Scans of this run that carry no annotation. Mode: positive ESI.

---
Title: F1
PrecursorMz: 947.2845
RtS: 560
m_z: [59.0633, 663.4988, 804.5336, 862.6185, 884.5098, 887.5905, 947.2822]
i: [4, 1, 1, 1, 1, 2, 100]

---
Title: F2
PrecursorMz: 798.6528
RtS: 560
m_z: [149.0230, 161.1324, 391.2849, 499.3798, 501.3952, 525.3943, 527.4091, 575.5015, 780.5509, 798.6579]
i: [2, 2, 12, 2, 9, 13, 4, 41, 1, 100]

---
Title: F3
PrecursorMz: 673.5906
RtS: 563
m_z: [175.1515, 243.2136, 257.2291, 259.2301, 367.3335, 369.3523, 655.6796, 656.4912, 656.5834, 673.5922]
i: [4, 9, 4, 6, 13, 77, 8, 7, 5, 100]

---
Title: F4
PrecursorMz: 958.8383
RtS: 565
m_z: [88.1133, 605.5488, 613.4865, 637.4896, 645.4898, 647.5051, 649.5153, 923.7771, 941.7222, 958.8331]
i: [7, 4, 2, 1, 1, 16, 11, 2, 5, 100]

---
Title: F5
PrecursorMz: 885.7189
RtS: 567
m_z: [573.4859, 574.4881, 575.5020, 576.5029, 600.5067, 601.5161, 602.5195, 614.4848, 850.7045, 868.7069]
i: [51, 100, 14, 31, 6, 5, 11, 6, 4, 39]

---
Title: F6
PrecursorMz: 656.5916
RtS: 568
m_z: [271.2314, 281.0114, 309.0464, 369.3515, 439.3790, 467.4066, 591.3732, 639.4328, 639.5735, 656.5913]
i: [4, 4, 7, 100, 8, 4, 7, 4, 12, 31]

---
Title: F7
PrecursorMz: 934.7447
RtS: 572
m_z: [88.1140, 589.4858, 599.5029, 613.4858, 623.5001, 625.5182, 647.5036, 649.5162, 917.7246, 934.7429]
i: [2, 2, 2, 2, 22, 9, 2, 2, 9, 100]

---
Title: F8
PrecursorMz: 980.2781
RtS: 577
m_z: [221.0840, 281.0509, 291.2324, 341.0189, 355.0711, 415.0341, 429.0891, 503.1057, 963.7255, 980.2750]
i: [2, 7, 2, 3, 6, 2, 12, 7, 17, 100]

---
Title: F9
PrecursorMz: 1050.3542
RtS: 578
m_z: [88.1144, 184.0719, 821.6857, 1050.3419]
i: [29, 100, 25, 24]

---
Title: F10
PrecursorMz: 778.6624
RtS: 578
m_z: [473.3280, 479.4080, 481.4232, 493.4223, 505.4222, 507.4379, 519.4393, 561.4849, 575.5004, 743.6186]
i: [28, 45, 61, 32, 22, 44, 45, 54, 28, 100]

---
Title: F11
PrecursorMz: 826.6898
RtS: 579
m_z: [161.1340, 339.2928, 525.3927, 527.4069, 529.4267, 603.5315, 808.5773, 808.6937, 821.6587, 826.6823]
i: [1, 1, 7, 14, 3, 35, 2, 1, 6, 100]

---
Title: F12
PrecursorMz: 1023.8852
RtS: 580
m_z: [184.0730, 741.6063, 741.6307, 767.6329, 822.6875, 919.7004, 941.7087, 1023.8763]
i: [13, 1, 1, 1, 1, 1, 1, 100]

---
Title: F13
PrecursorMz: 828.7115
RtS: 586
m_z: [264.2664, 507.4387, 531.4336, 544.5024, 546.5228, 548.5362, 571.4670, 575.4985, 627.5242, 811.6801]
i: [33, 69, 21, 100, 34, 59, 28, 57, 30, 41]

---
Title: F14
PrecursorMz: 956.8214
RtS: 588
m_z: [88.1128, 611.4954, 623.4996, 635.5099, 647.5035, 798.6708, 871.6929, 874.6913, 898.7045, 939.8184]
i: [9, 9, 10, 14, 10, 16, 6, 100, 8, 10]

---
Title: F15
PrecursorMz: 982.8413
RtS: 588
m_z: [88.1133, 798.6706, 897.6959, 900.7108, 919.6378, 924.7096, 924.7517, 965.7272, 965.7845, 982.8379]
i: [10, 3, 30, 87, 2, 21, 2, 15, 2, 100]

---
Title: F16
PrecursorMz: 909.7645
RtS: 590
m_z: [59.0627, 604.5490, 824.6794, 873.6387, 892.7136, 892.7402, 899.6954, 909.7625]
i: [5, 1, 18, 1, 1, 1, 3, 100]

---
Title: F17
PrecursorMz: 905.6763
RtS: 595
m_z: [102.1270, 103.1392, 647.4975, 823.6154, 823.6838, 887.7678, 888.7711, 888.8253, 902.7171, 902.8209]
i: [5, 4, 4, 4, 100, 4, 3, 8, 8, 3]

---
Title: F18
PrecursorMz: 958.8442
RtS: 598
m_z: [88.1135, 599.5002, 611.5033, 873.7003, 875.7021, 876.7094, 900.7077]
i: [8, 3, 3, 4, 5, 100, 10]

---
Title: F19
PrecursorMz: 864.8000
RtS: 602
m_z: [88.1135, 549.4865, 551.5016, 577.5178, 584.4714, 591.4973, 605.5516, 847.7300, 862.0296, 864.7917]
i: [49, 3, 6, 29, 1, 1, 4, 2, 1, 100]

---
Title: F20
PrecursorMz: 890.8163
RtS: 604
m_z: [88.1135, 575.5027, 577.5193, 591.4960, 603.5360, 605.5538, 617.5181, 873.7521, 890.8107]
i: [43, 8, 19, 1, 13, 1, 1, 3, 100]

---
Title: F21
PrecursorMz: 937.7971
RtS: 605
m_z: [59.0629, 576.5103, 852.7119, 878.6436, 920.7520, 937.7955]
i: [4, 1, 15, 1, 1, 100]

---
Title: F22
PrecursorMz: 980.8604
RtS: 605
m_z: [88.1131, 102.1277, 291.2360, 430.3893, 601.5208, 649.5173, 655.4922, 945.8221, 963.7300, 980.8592]
i: [1, 21, 1, 1, 1, 1, 1, 1, 9, 100]

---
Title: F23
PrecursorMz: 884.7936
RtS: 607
m_z: [575.5046, 585.4872, 587.5038, 589.5187, 597.4879, 599.5030, 601.5165, 603.5333, 866.8287, 867.7430]
i: [19, 42, 100, 89, 47, 68, 20, 16, 20, 80]

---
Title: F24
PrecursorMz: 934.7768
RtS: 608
m_z: [587.5059, 589.5202, 613.5211, 635.5018, 637.5165, 649.5108, 852.7136, 916.8536, 917.7592, 934.7847]
i: [3, 19, 3, 3, 3, 3, 13, 10, 6, 100]

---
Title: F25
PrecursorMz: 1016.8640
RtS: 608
m_z: [88.1141, 573.4841, 627.5428, 852.7230, 951.7191, 951.7648, 999.6853, 999.7263, 999.8227, 1016.8625]
i: [11, 2, 13, 3, 5, 4, 31, 7, 5, 100]

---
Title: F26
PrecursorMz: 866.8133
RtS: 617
m_z: [88.1133, 523.4673, 524.4724, 551.4985, 579.5278, 586.4861, 593.5479, 623.5094, 806.7473, 866.8058]
i: [21, 1, 2, 3, 2, 1, 1, 1, 1, 100]

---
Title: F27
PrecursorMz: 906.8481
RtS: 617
m_z: [60.0839, 74.0972, 102.1287, 906.8414]
i: [1, 1, 36, 100]

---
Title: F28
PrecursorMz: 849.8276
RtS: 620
m_z: [549.4854, 550.4886, 551.5005, 552.5035, 575.5002, 576.5039, 577.5164, 578.5190, 603.5341, 604.5369]
i: [50, 67, 49, 65, 73, 100, 34, 52, 12, 29]

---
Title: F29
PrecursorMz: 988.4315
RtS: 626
m_z: [88.1133, 89.1155, 102.1293, 821.4384, 905.7584, 906.7586, 988.4248]
i: [12, 1, 1, 1, 3, 15, 100]

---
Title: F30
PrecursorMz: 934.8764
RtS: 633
m_z: [74.0983, 88.1116, 102.1284, 871.8517, 931.8911, 934.8749]
i: [2, 1, 21, 1, 1, 100]

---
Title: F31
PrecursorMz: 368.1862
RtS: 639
m_z: [88.1117, 88.1227, 161.1300, 225.1485, 238.9785, 259.2461, 267.1467, 307.9976, 368.1910]
i: [89, 40, 72, 85, 88, 92, 70, 100, 82]

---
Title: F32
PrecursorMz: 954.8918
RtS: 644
m_z: [315.2673, 605.5489, 627.5316, 631.5655, 633.5826, 653.5486, 655.5647, 657.5803, 681.5811, 937.8206]
i: [14, 100, 10, 19, 14, 100, 87, 18, 15, 99]

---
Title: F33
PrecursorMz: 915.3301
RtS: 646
m_z: [575.4948, 603.5267, 604.5327, 610.8668, 611.8798, 612.8861, 615.5349, 617.5606, 642.5433, 915.3346]
i: [5, 4, 5, 30, 38, 25, 4, 4, 4, 100]

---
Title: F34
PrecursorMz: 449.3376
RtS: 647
m_z: [59.0632, 88.1139, 89.1171, 102.1303, 102.1352, 362.2308]
i: [100, 28, 9, 34, 6, 18]

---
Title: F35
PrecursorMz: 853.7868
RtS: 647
m_z: [551.5064, 552.5089, 553.5231, 554.5241, 578.5224, 578.5453, 579.5317, 580.5334, 607.5694, 853.7910]
i: [9, 15, 1, 1, 1, 1, 13, 34, 1, 100]

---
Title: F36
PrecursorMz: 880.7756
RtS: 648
m_z: [551.5016, 577.5152, 578.5205, 579.5261, 580.5366, 581.5408, 605.5479, 606.5526, 607.5607, 635.5897]
i: [41, 15, 40, 57, 38, 40, 12, 39, 100, 3]

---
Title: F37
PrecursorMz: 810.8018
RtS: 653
m_z: [184.0728, 369.3540, 509.4886, 537.5216, 551.5007, 565.5568, 750.5746, 793.7602, 810.7902]
i: [4, 2, 3, 100, 13, 7, 13, 12, 30]

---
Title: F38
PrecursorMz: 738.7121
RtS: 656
m_z: [88.0756, 88.1137, 369.3528, 370.3474, 493.4174, 521.4642, 580.5329, 580.5513, 703.5814, 721.4822]
i: [5, 100, 15, 9, 4, 8, 23, 10, 42, 10]

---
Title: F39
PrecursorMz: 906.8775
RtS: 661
m_z: [549.4849, 577.5178, 579.5321, 605.5486, 607.5645, 633.5811, 635.5961, 661.6119, 889.8195]
i: [3, 23, 3, 100, 69, 27, 2, 2, 2]

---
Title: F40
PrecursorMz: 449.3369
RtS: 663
m_z: [59.0627, 88.1140, 88.1229, 102.1287, 127.0942, 323.1643, 345.0396, 366.2173, 366.2433, 432.1884]
i: [100, 7, 4, 10, 3, 4, 6, 9, 13, 5]

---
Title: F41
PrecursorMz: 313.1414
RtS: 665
m_z: [88.1112, 91.0550, 102.1332, 105.0283, 149.0231, 187.0367, 205.0889, 212.1452, 269.0389, 313.1410]
i: [4, 80, 7, 5, 100, 4, 25, 4, 10, 42]

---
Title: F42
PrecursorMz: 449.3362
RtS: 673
m_z: [59.0635, 88.1176, 89.1164, 102.1280, 362.2401, 366.1748, 366.2160, 389.2469, 407.2040, 449.3377]
i: [41, 4, 2, 4, 4, 6, 7, 2, 2, 100]

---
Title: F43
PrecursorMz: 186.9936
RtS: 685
m_z: [104.9929, 105.0329, 110.9556, 127.9559, 128.9545, 145.0958, 145.1040, 169.0940, 169.9676, 186.9938]
i: [100, 9, 7, 46, 3, 12, 3, 3, 53, 59]

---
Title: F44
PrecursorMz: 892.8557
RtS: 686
m_z: [323.0978, 575.3813, 593.5840, 612.6098, 619.6012, 621.6149, 827.6629, 857.7108, 875.7162, 892.8496]
i: [7, 16, 36, 8, 34, 8, 42, 44, 9, 100]

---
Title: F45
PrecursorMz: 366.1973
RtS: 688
m_z: [88.1131, 181.0655, 201.0453, 223.1075, 265.1572, 279.0923, 282.1852, 331.2503, 331.9554, 366.1982]
i: [66, 3, 11, 4, 3, 100, 3, 5, 3, 39]

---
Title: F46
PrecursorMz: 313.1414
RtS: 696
m_z: [65.0399, 88.1128, 91.0553, 105.0298, 149.0232, 187.0310, 205.0861, 226.9847, 239.0698, 269.0357]
i: [4, 4, 78, 10, 100, 4, 33, 4, 7, 21]

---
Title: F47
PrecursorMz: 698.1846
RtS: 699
m_z: [498.1494, 521.1356, 594.1700, 638.1573, 656.1639, 698.1799]
i: [2, 13, 18, 100, 4, 53]

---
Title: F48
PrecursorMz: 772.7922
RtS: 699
m_z: [97.1032, 111.1175, 125.1324, 279.2313, 298.2727, 475.5238, 492.5481, 571.6169, 755.7623, 772.7900]
i: [3, 3, 3, 4, 4, 37, 6, 4, 76, 100]

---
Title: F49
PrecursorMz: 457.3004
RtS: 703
m_z: [88.1135, 102.1285, 155.0314, 173.0409, 285.1689, 372.1674, 397.2932, 412.9954, 416.2770, 440.2652]
i: [41, 7, 11, 11, 22, 10, 100, 13, 12, 28]

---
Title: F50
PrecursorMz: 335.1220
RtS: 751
m_z: [88.1136, 104.9945, 133.9822, 149.0239, 205.9183, 252.1289, 253.0223, 274.9109, 290.8967, 335.1257]
i: [10, 1, 2, 18, 4, 2, 2, 2, 3, 100]

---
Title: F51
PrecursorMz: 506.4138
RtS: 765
m_z: [88.1135, 102.1282, 116.1438, 506.4189]
i: [14, 3, 100, 30]

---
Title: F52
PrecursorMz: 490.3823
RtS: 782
m_z: [83.0879, 88.1136, 100.1131, 102.1289, 391.2874, 407.1977, 407.2250, 455.3404, 473.3322, 490.3873]
i: [3, 10, 47, 3, 4, 3, 3, 3, 3, 100]

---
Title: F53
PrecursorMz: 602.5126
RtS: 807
m_z: [88.1133, 525.2162, 537.2653, 555.2615, 602.5164]
i: [46, 3, 1, 1, 100]

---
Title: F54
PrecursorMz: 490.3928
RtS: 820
m_z: [83.0869, 88.1135, 100.1124, 102.1292, 391.2847, 407.1853, 407.2112, 455.3358, 473.3509, 490.3877]
i: [3, 10, 48, 3, 3, 4, 2, 4, 3, 100]

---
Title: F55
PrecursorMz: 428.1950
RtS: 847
m_z: [88.1132, 102.1287, 282.9745, 323.9481, 324.0362, 338.8570, 356.8685, 367.9618, 411.1823, 428.1939]
i: [69, 100, 5, 8, 8, 7, 8, 5, 6, 63]

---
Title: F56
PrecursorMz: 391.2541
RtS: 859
m_z: [71.0875, 113.1330, 149.0234, 167.0340, 261.1486, 279.1594]
i: [3, 2, 100, 12, 2, 7]

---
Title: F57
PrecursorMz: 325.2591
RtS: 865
m_z: [84.0825, 88.1134, 196.1451, 208.1689, 223.1075, 238.1557, 242.1859, 264.9877, 266.1850, 325.2612]
i: [7, 100, 6, 6, 11, 18, 11, 8, 6, 66]

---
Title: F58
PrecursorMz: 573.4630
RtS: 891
m_z: [59.0635, 88.1138, 384.3192, 437.2060, 513.1641, 513.2056, 513.2407, 538.3321, 556.4235, 573.4676]
i: [18, 1, 1, 1, 2, 2, 2, 2, 4, 100]

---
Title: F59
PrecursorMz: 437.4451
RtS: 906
m_z: [88.1131, 149.0239, 150.0250, 167.0336, 350.2122, 350.3432, 377.2024, 377.2501, 392.2873, 437.4486]
i: [100, 24, 14, 12, 11, 12, 12, 15, 39, 59]

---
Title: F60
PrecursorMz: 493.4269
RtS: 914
m_z: [60.0825, 102.1285, 103.1316, 476.2979]
i: [2, 100, 28, 2]

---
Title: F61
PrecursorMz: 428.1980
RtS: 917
m_z: [88.1132, 102.1281, 238.9776, 264.9597, 338.8594, 342.9327, 345.9850, 356.8731, 367.9531, 428.1981]
i: [86, 100, 5, 4, 5, 5, 5, 6, 10, 89]

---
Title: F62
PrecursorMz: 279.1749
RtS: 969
m_z: [88.1133, 98.9762, 149.0234, 158.0130, 158.9964, 159.0329, 201.0462, 205.0859, 219.0543, 219.0897]
i: [18, 100, 62, 5, 45, 70, 25, 6, 22, 20]

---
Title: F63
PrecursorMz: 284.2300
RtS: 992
m_z: [84.0818, 88.1133, 141.1017, 183.1140, 197.1313, 199.1786, 201.1599, 239.1481, 242.1475, 284.2324]
i: [5, 100, 4, 6, 10, 16, 10, 8, 4, 68]

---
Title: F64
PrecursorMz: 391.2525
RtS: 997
m_z: [71.0875, 113.1332, 149.0235, 167.0341, 261.1487, 279.1596]
i: [3, 2, 100, 12, 2, 7]

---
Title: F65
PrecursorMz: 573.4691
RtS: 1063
m_z: [59.0629, 356.2942, 413.2702, 453.1907, 513.1751, 513.2479, 556.4363, 573.4647]
i: [20, 1, 2, 3, 1, 2, 3, 100]

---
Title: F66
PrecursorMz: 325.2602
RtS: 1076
m_z: [88.1133, 183.0897, 204.9364, 208.1679, 223.1047, 224.1052, 238.1573, 242.1841, 264.8663, 325.2555]
i: [100, 28, 14, 19, 33, 15, 29, 14, 15, 40]

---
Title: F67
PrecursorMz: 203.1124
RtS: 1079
m_z: [82.9990, 101.0090, 101.9506, 111.0053, 128.9527, 143.0182, 143.0555, 173.1106, 186.1120, 203.1128]
i: [100, 72, 3, 3, 6, 19, 85, 6, 5, 32]

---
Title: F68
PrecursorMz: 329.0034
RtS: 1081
m_z: [80.9760, 98.9850, 162.9275, 174.9924, 176.9887, 251.0005, 252.9973, 269.0012, 312.1587, 329.0063]
i: [5, 100, 5, 30, 21, 25, 37, 4, 4, 84]

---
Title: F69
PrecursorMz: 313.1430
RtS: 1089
m_z: [88.1120, 91.0554, 121.0280, 149.0228, 205.0840, 239.0765, 253.0352, 254.1185, 295.1903, 313.1434]
i: [4, 80, 4, 100, 37, 9, 5, 4, 5, 51]

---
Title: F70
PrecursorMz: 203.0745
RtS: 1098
m_z: [82.9990, 101.0085, 101.0315, 143.0175, 143.0554, 158.0863, 161.9714, 162.0059, 173.1084, 203.0734]
i: [98, 74, 7, 23, 100, 4, 4, 7, 10, 8]

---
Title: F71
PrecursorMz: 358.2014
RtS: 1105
m_z: [98.9760, 152.0617, 229.0390, 256.9647, 313.1441, 341.0935, 358.2007]
i: [2, 3, 4, 41, 3, 100, 13]

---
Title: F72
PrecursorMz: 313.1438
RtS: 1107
m_z: [91.0560, 149.0232, 183.1064, 205.0844, 212.0808, 226.1635, 239.0652, 253.0497, 295.1259, 313.1429]
i: [75, 100, 4, 40, 3, 5, 7, 4, 3, 45]

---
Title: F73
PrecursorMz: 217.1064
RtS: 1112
m_z: [54.9886, 98.9758, 155.0684, 157.0170, 158.0119, 159.0321, 173.0798, 175.9816, 200.1267, 217.1047]
i: [6, 100, 3, 44, 20, 3, 4, 4, 3, 63]

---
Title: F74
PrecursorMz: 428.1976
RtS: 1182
m_z: [88.1135, 100.1133, 102.1287, 271.1535, 323.8915, 327.0785, 367.9291, 367.9549, 383.3335, 428.1994]
i: [100, 11, 75, 11, 18, 4, 4, 6, 5, 100]

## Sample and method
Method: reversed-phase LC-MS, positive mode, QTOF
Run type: pooled QC
Dataset: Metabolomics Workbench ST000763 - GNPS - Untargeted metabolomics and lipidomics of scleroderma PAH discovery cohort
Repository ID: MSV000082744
